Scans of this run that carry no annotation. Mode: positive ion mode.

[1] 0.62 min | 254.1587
strong (>30%): 195.112 167.118
medium (5-30%): 194.128 234.949 98.058 125.074 196.109 122.093 168.115 254.159
weak (<5%): 198.931 201.945 70.064 86.093 149.067 216.051 132.079 213.157 94.070 180.920 120.073 235.949 110.066 154.080 164.122 192.113 221.890 166.133 217.929 234.063

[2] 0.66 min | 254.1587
strong (>30%): 195.113
medium (5-30%): 167.120 234.951 254.162 194.128 98.061 235.950 125.073 154.076 196.112
weak (<5%): 165.055 198.923 221.113 97.074 178.104 123.089 79.053 216.932 237.141 224.920 166.146 178.001 187.024 132.087 151.083 195.212 220.119 181.058 221.047 116.071

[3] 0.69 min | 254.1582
strong (>30%): 195.112
medium (5-30%): 167.116 234.953 98.062 198.932 216.943 196.114 166.138
weak (<5%): 125.070 139.055 203.026 70.064 122.094 193.096 153.063 236.950 179.090 165.047 168.124 174.060 194.104 110.066 120.081 169.009 188.115 180.921 212.135 208.926 197.131

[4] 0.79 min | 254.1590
strong (>30%): 195.112
medium (5-30%): 167.117 125.070 196.114 194.128 234.951 98.059
weak (<5%): 180.921 122.094 254.158 229.040 168.119 197.121 197.219 208.107 99.069 112.028 179.116

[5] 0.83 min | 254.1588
strong (>30%): 195.113
medium (5-30%): 167.118 125.070 196.118 194.127
weak (<5%): 234.953 98.062 122.094 97.078

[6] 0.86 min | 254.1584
strong (>30%): 195.112
medium (5-30%): 125.071 196.115 167.116 234.946
weak (<5%): 98.059 198.934 153.063 70.066 168.124

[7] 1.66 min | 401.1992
strong (>30%): 302.134
medium (5-30%): 155.078 70.064 169.132 205.084 187.075 197.129 263.095 242.000 167.075 207.151 156.082 86.099 183.044 102.053 128.103 84.042 98.056 71.071 173.094 215.163 401.202 228.134 251.117 290.131 337.874 170.138 188.054 227.066 282.109
weak (<5%): 284.131 304.139

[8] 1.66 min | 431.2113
strong (>30%): 332.145 185.095 235.095
medium (5-30%): 157.093 148.066 169.129 218.120 70.070 333.148 197.120 188.085 215.137 280.143 195.076 397.190 199.094 319.148 346.125 282.120 329.098 189.061 213.083 170.146 264.866 334.096 217.121 331.830

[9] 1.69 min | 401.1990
strong (>30%): 302.134 155.078
medium (5-30%): 304.150 70.066 197.129 284.126 72.079 173.091 303.138 130.050 188.075 169.132 102.060 71.065 222.061 304.888 231.118 171.112 312.128 332.146 230.847
weak (<5%): 127.085 153.000 183.113 189.087 195.147 204.105 226.184 244.126 254.141 179.919 257.082 255.103 153.134 353.062 98.062

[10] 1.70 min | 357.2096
strong (>30%): 244.128
medium (5-30%): 147.076 227.103 130.051 142.009 266.955 254.116 211.143 116.064 183.113 234.962 272.135 321.103 72.084 189.087 213.064 216.080 128.081 146.064 307.975 339.105
weak (<5%): 273.884 355.281 152.087 199.130 245.135 233.061 243.933

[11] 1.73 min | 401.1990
strong (>30%): 302.133
medium (5-30%): 169.136 70.066 155.083 205.082 110.073 170.038 303.128 157.095 127.088 183.044 130.051 187.067 254.136 128.088 203.105 148.058 255.153 304.156 188.076 197.138 245.053 126.077 201.095 229.117 257.061 167.092 213.092 278.108 288.212 297.120 334.181
weak (<5%): 149.068 225.168 307.102 152.110

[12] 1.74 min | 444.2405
strong (>30%): 215.137 184.107 230.111 185.089 140.072
medium (5-30%): 244.125 212.105 157.095 202.118 213.091 185.165 147.079 112.075 72.084 130.051 133.055 328.173 86.092 410.201 169.130 181.100 188.071 183.061 239.103 275.045 442.279 198.123 231.118 256.132 303.072 143.113 194.093 200.093 265.083 116.071 300.050

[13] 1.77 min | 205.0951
strong (>30%): 146.060 118.066 144.077 143.070 115.055 142.063
medium (5-30%): 132.082 159.092 170.063 117.063 130.067 188.068 147.062 103.052 116.058 133.085 91.056 148.072 160.081 105.063
weak (<5%): 138.050 108.017 134.065 104.059 119.070 145.058 140.042 161.982 171.062 189.078 126.020 155.057 174.986 175.053

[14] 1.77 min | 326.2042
strong (>30%): 213.123
medium (5-30%): 214.127 116.071 70.067 86.100 98.056 183.150
weak (<5%): 167.100 159.075 163.096 311.104 210.070 168.008 255.042 258.966 131.071 94.065 188.072 246.113 187.076 239.069 254.076 166.064 211.140 199.067 217.112 240.149 285.072 128.060 192.044 254.167 266.154

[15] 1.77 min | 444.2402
strong (>30%): 215.139 230.113 185.097 184.106 70.066
medium (5-30%): 140.071 244.126 212.104 147.077 264.133 188.075 245.124 231.111 110.073 238.119 202.123 229.146 173.130 170.146 197.125 211.109 213.094 227.100 299.091 358.207 129.072 326.156 332.181 84.042 194.098 195.067 168.081 214.080 216.155 296.089 367.959

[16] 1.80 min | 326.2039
strong (>30%): 213.124
medium (5-30%): 116.072 214.125 70.064 171.112 220.128
weak (<5%): 201.065 190.031 172.047 180.082 183.144 203.062 98.063 121.033 245.134 86.085 237.127 250.159 167.167 308.199 324.145 223.156 244.134 126.048 188.072 209.092 212.098 234.152 301.090 197.121 211.143 281.083 319.172 152.985 166.056 205.038

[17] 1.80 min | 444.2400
strong (>30%): 230.114 215.140 244.129
medium (5-30%): 188.067 184.111 185.167 70.070 86.098 213.089 245.131 212.102 331.158 231.111 232.118 83.058 227.106 146.059 183.105 133.063 157.098 217.094 226.124 140.072 148.058 174.127 314.150 390.928 147.054 141.941 176.084 169.059 214.155 265.116 363.013 173.131 202.117

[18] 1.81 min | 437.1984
strong (>30%): 203.105 136.076
medium (5-30%): 146.062 207.114 70.066 229.163 188.071 305.152 295.114 153.032 84.083 329.122 201.087 230.118 273.041 98.063 183.157 205.097 258.177 208.116 147.083 161.059 185.077 188.779 347.218
weak (<5%): 206.126 269.043 367.166 293.267 119.050 158.072 254.076 299.081 137.078 168.927 211.143

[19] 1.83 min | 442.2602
strong (>30%): 230.113
medium (5-30%): 213.087 244.130 185.163 147.082 231.108
weak (<5%): 70.070 184.107 197.128 271.064 183.157 218.043 275.056 329.183 342.153 144.083 226.122 214.092 169.138 130.087 181.092 212.131 316.195 229.135 232.112 332.158 354.165 86.100 324.971 205.102 221.891 202.118 201.114 280.154 359.136 186.171

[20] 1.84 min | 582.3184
strong (>30%): 215.140 129.103 240.133 351.163
medium (5-30%): 465.240 368.194 343.232 208.134 536.335 195.084 222.121 254.147 483.255 226.165 239.149 223.108 326.229 165.112 328.197 70.064 369.183 422.113 84.072 394.075 417.195 364.142 375.864 167.083 372.202 216.142 271.201 130.102 257.133 214.267 225.121 242.146

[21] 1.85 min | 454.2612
strong (>30%): 215.136
medium (5-30%): 180.076 129.098 254.152 263.106 116.078 229.159 309.184 368.045 187.116 337.184 165.137 169.125 183.079 84.048 346.078 101.109 282.035
weak (<5%): 216.143 225.083 287.153 338.191 227.104 245.174 215.038 217.084 355.194 175.062 182.089 252.169 426.274 155.105 198.959 365.092 384.076 448.063

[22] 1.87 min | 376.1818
strong (>30%): 312.190 229.152 239.136
medium (5-30%): 181.092 267.137 294.178 125.069 153.102 263.100 136.075 166.047 217.088 86.095 155.080 199.075 70.064 313.188 210.042 233.086 130.073 184.075 200.070 218.099 247.103 139.055 178.094 182.092 358.194 118.064 197.127 220.128 240.139 243.131 126.059 201.113 231.099

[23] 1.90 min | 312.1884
strong (>30%): 213.120
medium (5-30%): 116.072 169.130 214.124 70.061 110.073 249.061 197.129 98.062 236.126 120.057 214.210
weak (<5%): 71.071 221.018 252.108 271.126 308.030 171.057 213.809 204.135 219.051 226.155 310.103 167.991 235.128 272.009 279.183 248.006 173.119 187.041 230.034 217.140 141.137 255.153 275.161

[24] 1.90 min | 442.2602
strong (>30%): 244.128 230.112
medium (5-30%): 147.076 185.164 233.068 213.090 173.125 130.050 227.099 86.096 183.148
weak (<5%): 70.070 245.135 174.135 234.078 214.094 229.149 211.143 185.092 169.138 329.181 184.105 200.138 323.169 310.092 143.113 155.120 212.099 231.110

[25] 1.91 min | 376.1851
strong (>30%): 229.153 153.100 239.139 312.189 125.071 181.096 294.177
medium (5-30%): 267.136 358.174 313.194 135.092 218.094 341.156 230.154 182.065 193.131 201.122 240.132 155.075 295.858 126.077 296.100 70.062 227.168 245.094 187.067 156.090 360.211 210.060 220.141 184.106 110.098 120.058 263.105 293.071 91.005

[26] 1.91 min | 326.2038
strong (>30%): 213.122
medium (5-30%): 116.071 214.127 70.067 86.097 211.133 166.072 146.033 229.153 183.152
weak (<5%): 271.095 118.084 172.034 71.071 209.101 226.150 179.116 215.135 296.155 187.111 102.060 238.158 285.287 112.082 202.073 260.023 84.083 248.146 263.064 190.034 147.043 156.098 213.979 282.130 105.049 148.019

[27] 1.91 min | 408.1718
strong (>30%): 245.112
medium (5-30%): 136.074 213.123 246.117 148.058 70.069 233.122 241.104 127.037 137.085 116.071 182.071 234.073 127.095 171.112 162.063 84.042 175.107 91.054 190.026 197.102 294.140 198.115 317.045 330.173 102.060 226.124 272.120 314.101 99.068 181.083 186.057 209.085 298.121 304.172 151.082

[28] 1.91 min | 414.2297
strong (>30%): 244.127 147.074
medium (5-30%): 227.100 213.124 143.107 214.126 116.071 245.131 130.052 298.110 278.087 199.103 345.224 155.088 263.084 317.147 215.135 236.165 87.096 148.065 185.163
weak (<5%): 132.087 226.107 197.132 244.253 183.148 286.170 129.100 211.105 283.126 169.074 393.135 269.052 312.116 228.114 294.176

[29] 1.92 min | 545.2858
strong (>30%): 215.138 230.112
medium (5-30%): 316.188 119.080 216.140 213.088 195.076 331.162 199.106 231.114 212.104 296.126 332.143 224.108 202.119 181.098 171.106
weak (<5%): 203.108 140.077 298.173 217.140 426.234 509.272 285.151 70.069 214.117 186.089 287.139 384.113 313.147 314.125 278.108 313.322 467.081 187.106 264.136

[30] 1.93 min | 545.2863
strong (>30%): 230.112 215.139 119.083
medium (5-30%): 316.188 213.084 231.112 216.136 202.121 331.153 314.139 195.081 70.065 251.110 259.109 232.116 298.178 212.098 153.097 244.136 181.090 323.124 185.094 86.096 227.096
weak (<5%): 104.053 169.140 197.132 246.093 250.088 326.102 152.032 217.134 167.111 287.142 378.166 527.299

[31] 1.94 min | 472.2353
strong (>30%): 229.118 181.099 208.108 454.230 209.092 355.159 180.112
medium (5-30%): 183.112 227.103 102.054 84.044 70.064 245.111 338.146 83.061 455.243 344.175 201.123 118.092 199.099 348.859 184.122 198.124 182.101 341.210 246.133 426.143 184.055 234.093 248.117 337.145 317.171 345.171 242.079 169.094 230.122

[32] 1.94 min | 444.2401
strong (>30%): 244.129 230.112
medium (5-30%): 169.132 173.122 245.131 147.073 86.098 229.123 197.124 227.100 198.133 185.163 231.105 181.095 329.186 284.137 130.057 110.067 213.093 201.123 117.076 268.102 195.103 175.129 70.063 203.098 225.080 234.103 126.091 133.059 214.117 185.097 209.092 232.113 302.128 177.066

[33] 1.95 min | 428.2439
strong (>30%): 244.127 217.120 314.168 147.076
medium (5-30%): 183.142 227.103 315.187 245.114 197.122 212.140 218.137 229.161 199.103 343.215 98.059 346.197 187.118 411.145 155.113 96.066 411.235 113.062 381.233 114.095 150.058 233.069 169.127 186.998 215.149 230.141 324.202 300.095 351.172 136.080 242.110 267.101

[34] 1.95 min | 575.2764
strong (>30%): 428.212 217.128 331.165 245.126
medium (5-30%): 226.120 429.212 244.130 203.104 234.109 120.081 216.096 115.088 227.121 332.163 198.120 413.151 359.221 193.078 275.168 314.129 442.238 575.281 246.125 86.100 140.072 352.045 209.129 467.661 201.123 243.132 388.109 471.224 230.112 488.284 263.130 306.154

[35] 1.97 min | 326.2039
strong (>30%): 213.124
medium (5-30%): 214.122 183.152 116.072 86.097 197.119 98.058 215.118 190.032 70.064 152.071 179.125 211.143 229.160
weak (<5%): 167.158 195.112 212.024 262.104 217.939 251.128 271.106 156.079 207.075 259.109 172.047 236.058 128.045 153.071 185.103 243.140 212.126 166.097 194.054 239.153 101.019 131.071

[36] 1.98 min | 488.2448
strong (>30%): 244.129 341.179 217.129 229.154
medium (5-30%): 245.119 129.066 243.128 147.077 181.063 342.174 330.139 227.103 259.078 120.077 218.144 324.144 392.365 171.079 213.111 288.093 343.195 250.088 356.183 395.705 400.156 86.097 284.139 123.117 283.031 394.236 101.064 130.057 137.078 331.159 471.155 246.048

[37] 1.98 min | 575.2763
strong (>30%): 331.160 428.211 245.127 217.133 244.127 226.114 234.110 429.219
medium (5-30%): 120.080 115.079 430.231 323.182 216.099 246.132 295.166 341.175 101.070 172.064 259.119 121.082 332.164 131.049 344.199 270.093 231.118 360.151 167.122 213.108 290.109 333.169 359.181 441.194 235.118 348.192 403.183 415.200

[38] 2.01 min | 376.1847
strong (>30%): 312.192 229.152 233.128 136.075
medium (5-30%): 70.067 267.128 313.196 116.069 153.104 294.184 221.131 173.087 125.072 181.094 295.167 217.125 154.011 183.139 262.114 307.092 241.148 325.086 358.184 198.133 172.097 200.076 224.137 148.043 230.162 86.094 164.073 117.021 91.048 178.094 215.079 246.073

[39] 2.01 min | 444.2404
strong (>30%): 244.128
medium (5-30%): 227.100 173.128 245.128 147.078 70.064 148.078 130.051 169.134 212.101 231.103 199.112 203.085 436.198 145.056 214.117 188.081 121.040 185.103 195.111 216.099 230.117 102.057 128.108 336.103
weak (<5%): 328.156 298.089 330.172 112.082 197.067 213.117 219.108 268.102 442.247 183.148 261.124

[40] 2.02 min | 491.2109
strong (>30%): 229.154 244.128 182.044
medium (5-30%): 341.185 171.077 245.120 217.135 215.137 154.051 261.138 70.064 263.071 221.056 247.038 218.144 227.103 342.189 120.076 246.046 289.101 166.047 283.106 217.062 267.112 417.177 150.871 192.061 230.156 410.215 126.055 262.148 395.161 250.109 473.197 127.066 243.130

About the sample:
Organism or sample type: Pseudomonas aeruginosa
Instrument: microTOF LC
Study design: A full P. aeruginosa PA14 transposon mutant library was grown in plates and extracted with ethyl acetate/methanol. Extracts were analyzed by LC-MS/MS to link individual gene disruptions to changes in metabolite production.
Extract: ethyl acetate/methanol
Genotype: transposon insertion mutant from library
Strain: PA14
Data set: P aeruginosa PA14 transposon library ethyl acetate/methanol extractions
